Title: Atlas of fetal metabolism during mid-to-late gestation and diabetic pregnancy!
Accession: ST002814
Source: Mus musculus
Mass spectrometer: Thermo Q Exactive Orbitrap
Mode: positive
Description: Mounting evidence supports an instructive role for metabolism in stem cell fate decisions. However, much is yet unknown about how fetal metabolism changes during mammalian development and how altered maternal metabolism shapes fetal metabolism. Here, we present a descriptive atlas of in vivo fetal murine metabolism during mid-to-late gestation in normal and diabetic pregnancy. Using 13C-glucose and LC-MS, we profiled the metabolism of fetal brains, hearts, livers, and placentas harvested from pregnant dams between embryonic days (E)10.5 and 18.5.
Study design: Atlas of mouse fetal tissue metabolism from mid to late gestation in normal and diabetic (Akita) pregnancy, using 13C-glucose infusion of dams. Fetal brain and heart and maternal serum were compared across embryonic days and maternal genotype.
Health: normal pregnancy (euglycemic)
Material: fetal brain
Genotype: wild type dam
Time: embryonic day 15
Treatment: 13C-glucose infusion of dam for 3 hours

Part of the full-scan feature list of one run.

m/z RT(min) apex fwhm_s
212.0530 0.29 1.5e4 44
143.1539 0.29 4.2e3 17
186.9519 0.46 4.7e3 24
227.1631 0.46 4.5e3 65
478.0267 0.46 4.3e3 38
212.0686 0.63 8.3e3 54
299.1593 0.63 4.9e3 34
135.0801 0.63 4.6e3 17
117.1386 0.63 4.5e3 58
210.1851 0.63 4.4e3 24
210.0715 0.63 4.2e3 38
190.1161 0.63 4.0e3 27
211.0664 0.63 3.9e3 48
167.1467 0.69 5.0e3 45
366.2088 0.69 3.8e3 31
268.1030 0.69 3.7e3 20
212.0588 0.75 5.6e4 17
257.0986 0.75 4.4e3 65
166.0640 0.75 4.2e3 34
164.1277 0.75 3.9e3 31
424.1839 0.81 4.2e3 58
194.1284 0.81 3.9e3 34
196.0162 0.86 9.5e3 38
171.1199 0.86 6.3e3 34
262.1231 0.86 5.9e3 45
171.1850 0.92 1.0e4 61
362.0217 0.92 4.6e3 62
153.0503 0.92 4.3e3 24
166.0494 0.92 4.0e3 31
212.0510 0.98 1.8e4 27
91.0545 0.98 5.0e3 61
215.1566 0.98 4.9e3 21
104.0744 0.98 4.9e3 27
135.1165 0.98 4.7e3 31
137.9834 0.98 4.5e3 27
262.9424 0.98 4.4e3 31
136.0753 0.98 4.1e3 27
212.1798 1.03 2.1e4 27
194.1536 1.03 6.8e3 38
424.3615 1.03 5.1e3 48
